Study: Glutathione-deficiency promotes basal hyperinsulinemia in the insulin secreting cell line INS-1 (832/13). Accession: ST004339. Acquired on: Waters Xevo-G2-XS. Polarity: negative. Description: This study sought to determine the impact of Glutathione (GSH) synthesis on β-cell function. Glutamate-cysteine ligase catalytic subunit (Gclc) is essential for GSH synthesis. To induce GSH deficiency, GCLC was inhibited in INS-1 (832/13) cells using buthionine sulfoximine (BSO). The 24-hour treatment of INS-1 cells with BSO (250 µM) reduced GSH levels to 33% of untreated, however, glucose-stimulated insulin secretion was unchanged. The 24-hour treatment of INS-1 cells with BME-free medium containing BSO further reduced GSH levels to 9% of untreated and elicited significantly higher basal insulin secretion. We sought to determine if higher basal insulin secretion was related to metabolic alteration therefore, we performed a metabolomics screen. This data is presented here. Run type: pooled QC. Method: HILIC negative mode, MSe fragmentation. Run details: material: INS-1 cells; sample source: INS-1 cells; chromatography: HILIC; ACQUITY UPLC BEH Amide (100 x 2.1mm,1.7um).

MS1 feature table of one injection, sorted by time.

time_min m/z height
8.49 208.934 8.6e3
8.49 486.135 2.8e3
8.51 214.913 3.7e3
8.51 178.839 3.6e3
8.51 401.072 3.1e3
8.54 130.088 3.7e4
8.54 183.013 5.4e3
8.55 280.101 1.1e4
8.55 221.031 4.2e3
8.55 306.080 3.4e3
8.57 156.011 5.1e3
8.57 338.893 4.7e3
8.57 244.958 3.1e3
8.57 315.096 3.0e3
8.59 237.090 5.8e4
8.59 146.045 5.2e3
8.59 246.061 3.6e3
8.59 335.080 2.7e3
8.61 309.102 7.2e3
8.62 266.087 5.3e3
8.62 522.210 2.7e3
8.62 315.135 2.5e3
8.62 240.870 2.5e3
8.64 273.892 6.3e3
8.64 198.988 3.7e3
8.64 316.114 3.3e3
8.64 450.158 3.0e3
8.64 162.030 3.0e3
8.66 118.048 3.7e3
8.66 218.067 3.5e3
8.66 176.055 3.2e3
8.66 363.107 2.7e3
8.67 116.070 3.4e3
8.67 540.195 3.4e3
8.67 180.066 3.0e3
8.67 567.197 2.7e3
8.69 307.151 2.2e4
8.69 469.202 8.5e3
8.69 431.149 6.0e3
8.69 203.103 3.9e3
8.69 451.173 3.7e3
8.69 255.876 2.9e3
8.69 239.091 2.8e3
8.69 426.021 2.6e3
8.71 217.082 6.9e3
8.71 255.880 2.9e3
8.73 449.159 8.6e3
8.73 141.016 7.6e3
8.73 273.889 5.5e3
8.73 154.061 4.2e3
8.73 195.049 3.6e3
8.74 190.071 5.2e3
8.74 496.157 4.0e3
8.74 292.140 2.8e3
8.76 280.101 1.3e4
8.78 280.105 1.5e4
8.78 540.186 3.9e3
8.79 198.992 4.4e3
8.79 164.071 3.6e3
8.81 380.137 3.0e3
8.81 684.265 2.9e3
8.83 244.961 4.7e3
8.83 181.024 3.1e3
8.93 244.958 5.1e3
8.95 300.967 2.9e3
8.97 258.922 5.1e3
8.98 256.233 2.7e3
9.00 274.883 1.1e4
9.00 214.916 7.4e3
9.02 215.075 2.5e3
9.04 130.088 3.4e4
9.04 183.012 5.4e3
9.05 278.930 4.0e3
9.05 238.891 2.5e3
9.06 238.094 4.6e3
9.06 235.916 2.8e3
9.08 273.892 6.7e3
9.08 327.185 2.7e3
9.08 222.037 2.4e3
9.11 274.879 1.3e4
9.11 181.025 3.7e3
9.15 573.224 2.6e3
9.17 217.004 5.8e3
9.17 540.187 3.8e3
9.17 217.119 3.8e3
9.17 242.104 2.9e3
9.17 328.960 2.6e3
9.18 276.876 3.0e3
9.20 352.856 4.4e3
9.20 252.921 2.8e3
9.22 312.894 5.1e3
9.22 255.880 3.5e3
9.29 214.913 1.1e4
9.29 155.946 9.2e3
9.29 327.184 2.8e3
9.29 513.179 2.6e3
9.29 399.119 2.5e3
9.30 197.994 8.2e3
9.30 244.961 6.7e3
9.30 255.883 3.5e3
9.30 364.892 2.8e3
9.32 234.917 2.4e4
9.32 177.902 6.8e3
9.32 425.123 5.4e3
9.32 238.094 3.8e3
9.32 328.961 3.0e3
9.32 235.916 2.7e3
9.32 238.869 2.5e3
9.34 371.105 6.6e3
9.34 288.908 5.2e3
9.37 173.956 2.6e4
9.39 178.982 6.5e3
9.39 258.922 6.3e3
9.39 202.027 2.9e3
9.42 255.880 3.4e3
9.42 242.101 2.4e3
9.44 194.906 2.4e4
9.44 166.983 7.4e3
9.46 156.943 7.3e3
9.46 304.927 5.2e3
9.46 363.111 2.8e3
9.46 237.870 2.6e3
9.47 221.031 8.6e3
9.47 469.153 5.6e3
9.47 288.911 5.2e3
9.47 272.883 4.9e3
9.47 496.158 3.4e3
9.47 276.876 3.3e3
9.47 450.158 2.6e3
9.49 198.991 5.6e3
9.49 442.141 5.3e3
9.49 184.993 4.4e3
9.49 373.102 3.1e3
9.51 196.994 6.6e4
9.51 315.937 3.0e3
9.51 444.139 2.4e3
9.53 195.906 4.6e3
9.53 328.956 3.3e3
9.54 130.088 3.5e4
9.55 292.891 4.8e4
9.55 256.962 2.2e4
9.55 274.879 1.8e4
9.55 233.923 1.5e4
9.55 370.868 1.2e4
9.55 294.885 9.8e3
9.55 293.891 7.6e3
9.55 352.859 6.5e3
9.55 258.922 6.0e3
9.55 316.928 5.1e3
9.55 313.931 4.8e3
9.55 334.938 4.8e3
9.55 278.930 4.0e3
9.55 257.960 3.9e3
9.57 214.914 1.3e4
9.57 310.901 1.2e4
9.57 221.028 8.5e3
9.57 336.898 8.3e3
9.57 250.980 6.1e3
9.57 372.862 4.4e3
9.57 364.889 3.8e3
9.57 371.867 3.2e3
9.59 396.864 2.4e3
9.61 208.934 1.7e4
9.61 210.931 8.1e3
9.61 288.908 6.8e3
9.64 300.967 3.4e3
9.64 319.011 2.5e3
9.64 287.912 2.4e3
9.69 557.336 1.2e4
9.69 485.221 4.9e3
9.69 403.195 3.4e3
9.69 481.332 3.0e3
9.69 705.410 2.5e3
9.71 293.179 4.8e4
9.71 425.257 4.8e4
9.71 381.230 4.3e4
9.71 469.283 3.8e4
9.71 513.309 2.4e4
9.71 297.152 2.3e4
9.71 265.147 1.7e4
9.71 421.225 1.2e4
9.71 307.194 9.8e3
9.71 473.283 8.7e3
9.71 325.512 7.2e3
9.71 601.360 6.8e3
9.71 353.207 6.4e3
9.71 309.175 4.3e3
9.71 645.391 3.4e3
9.71 472.287 2.9e3
9.71 395.247 2.7e3
9.71 577.123 2.6e3
9.73 337.204 3.3e4
9.73 321.209 9.2e3
9.73 183.012 6.6e3
9.73 279.231 4.3e3
9.73 351.219 4.0e3
9.73 398.231 3.7e3
9.73 387.153 3.4e3
9.73 349.206 2.4e3
9.74 417.208 8.2e3
9.76 281.248 7.2e4
9.76 295.263 5.2e4
9.78 269.249 1.3e4
9.78 501.133 4.9e3
9.83 280.965 3.5e3
9.85 410.164 3.0e3
9.86 425.121 6.1e3
9.93 156.011 5.9e3
9.95 282.254 6.6e3
9.97 215.072 4.3e3
9.98 215.075 4.4e3
9.98 205.159 2.6e3
10.00 212.223 6.2e4
10.00 212.339 1.7e4
10.00 135.970 6.5e3
10.02 300.953 6.9e3
10.04 146.966 6.5e4
10.04 368.979 7.1e3
10.04 168.989 4.1e3
10.04 424.175 3.5e3
10.04 61.988 3.3e3
10.05 280.965 5.3e3
10.06 258.922 4.0e3
10.06 244.961 3.3e3
10.06 184.994 2.5e3
10.08 221.031 3.4e4
10.08 173.956 1.7e4
10.08 174.954 1.4e4
10.08 92.963 1.1e4
10.08 198.991 1.1e4
10.08 77.968 1.1e4
10.08 166.982 8.4e3
10.08 268.128 6.7e3
10.08 222.031 5.5e3
10.08 366.166 4.7e3
10.08 431.150 4.3e3
10.08 319.010 3.7e3
10.08 159.008 3.6e3
10.08 238.894 3.5e3
10.08 223.029 3.4e3
10.08 278.944 3.4e3
10.08 201.020 3.0e3
10.08 430.164 3.0e3
10.08 437.202 2.7e3
10.08 171.065 2.7e3
10.10 95.978 2.9e4
10.10 256.962 2.4e4
10.10 96.976 2.0e4
10.10 197.994 1.7e4
10.10 136.936 6.8e3
10.10 218.975 5.4e3
10.10 233.923 4.8e3
10.10 295.130 4.4e3
10.10 109.966 4.0e3
10.10 257.960 3.9e3
10.10 505.982 2.8e3
10.10 183.007 2.4e3
10.12 232.925 3.2e4
10.12 292.891 4.5e3
10.12 224.092 3.6e3
10.12 176.928 3.6e3
10.12 228.930 2.6e3
10.13 242.101 9.3e3
10.13 234.920 3.9e3
10.13 279.167 3.6e3
10.22 282.251 8.7e3
10.22 248.079 6.8e3
10.22 228.933 2.5e3
10.22 331.271 2.4e3
10.24 255.395 5.4e3
10.24 257.237 4.8e3
10.24 227.201 4.6e3
10.24 331.267 2.6e3
10.24 227.038 2.4e3
10.25 254.983 1.0e4
10.25 122.974 5.6e3
10.25 234.923 3.4e3
10.29 235.077 6.2e3
10.29 137.939 5.3e3
10.29 285.269 3.9e3
10.29 227.035 3.0e3
10.30 239.087 4.5e3
10.32 135.944 1.2e4
10.32 353.202 3.4e3
10.34 238.094 8.3e3
10.34 426.021 4.6e3
10.34 285.272 3.7e3
10.34 157.123 3.1e3
10.34 435.360 2.5e3
10.36 429.080 2.6e3
10.37 259.073 4.4e3
10.42 313.165 5.7e3
10.42 280.965 3.6e3
10.44 222.034 2.8e3
10.46 278.941 2.9e3
10.48 265.146 1.6e4
10.49 162.961 4.8e3
10.51 242.104 7.5e3
10.53 228.933 3.0e3
10.54 146.967 6.0e4
10.54 424.172 3.8e3
10.54 221.155 2.9e3
10.56 251.068 2.9e3
10.57 215.072 3.3e3
10.61 218.975 3.3e3
10.62 417.209 3.3e3
10.64 321.209 3.2e3
10.76 242.101 7.3e3
10.76 268.132 3.7e3
10.76 280.965 3.4e3
10.80 398.106 2.9e3
10.80 224.092 2.9e3
10.80 234.923 2.4e3
10.81 251.068 2.5e3
10.83 269.246 8.7e3
10.83 253.217 2.7e3
10.85 285.269 3.4e3
10.90 285.272 3.7e3
10.90 228.930 2.8e3
10.95 313.166 5.3e3
10.95 259.073 2.8e3
10.97 269.249 8.9e3
11.00 435.356 2.9e3
11.02 421.224 2.8e3
11.04 146.967 5.7e4
11.04 424.176 5.5e3
11.04 398.938 4.3e3
11.04 299.148 3.4e3
11.04 168.990 3.2e3
11.05 280.962 3.0e3
11.12 267.067 3.5e3
11.12 398.101 2.6e3
11.13 256.962 1.1e4
11.13 266.080 3.4e3
11.13 224.092 2.4e3
11.15 285.269 3.7e3
11.15 215.075 2.8e3
11.17 242.101 6.2e3
11.17 351.253 4.1e3
11.19 257.237 4.6e3
11.20 268.128 3.1e3
11.25 254.908 5.2e3
11.25 266.151 3.2e3
11.29 285.272 3.7e3
11.29 280.959 2.9e3
11.34 268.128 3.0e3
11.39 269.249 8.3e3
11.43 353.201 3.9e3
11.43 137.939 3.8e3
11.43 257.957 2.6e3
11.44 254.905 7.1e3
11.44 267.063 4.5e3
11.44 368.974 2.9e3
11.44 223.036 2.8e3
11.51 279.163 5.0e3
11.54 146.966 5.8e4
11.54 112.986 1.2e4
11.54 424.175 6.2e3
11.54 299.145 3.0e3
11.54 61.987 2.6e3
11.59 280.965 2.7e3
11.61 162.960 4.4e3
11.63 256.237 4.7e4
11.63 221.031 9.0e3
11.64 256.233 4.5e4
11.64 254.908 8.7e3
11.64 266.080 3.3e3
11.64 215.072 3.1e3
11.66 234.923 5.1e3
11.66 279.163 4.9e3
11.68 267.063 4.2e3
11.71 353.199 3.8e3
11.75 368.971 2.4e3
11.78 256.958 2.2e4
11.80 258.961 3.0e3
11.80 397.234 2.8e3
11.81 248.079 7.2e3
11.81 234.920 5.2e3
11.81 257.241 4.9e3
11.81 300.912 3.4e3
11.81 264.969 2.6e3
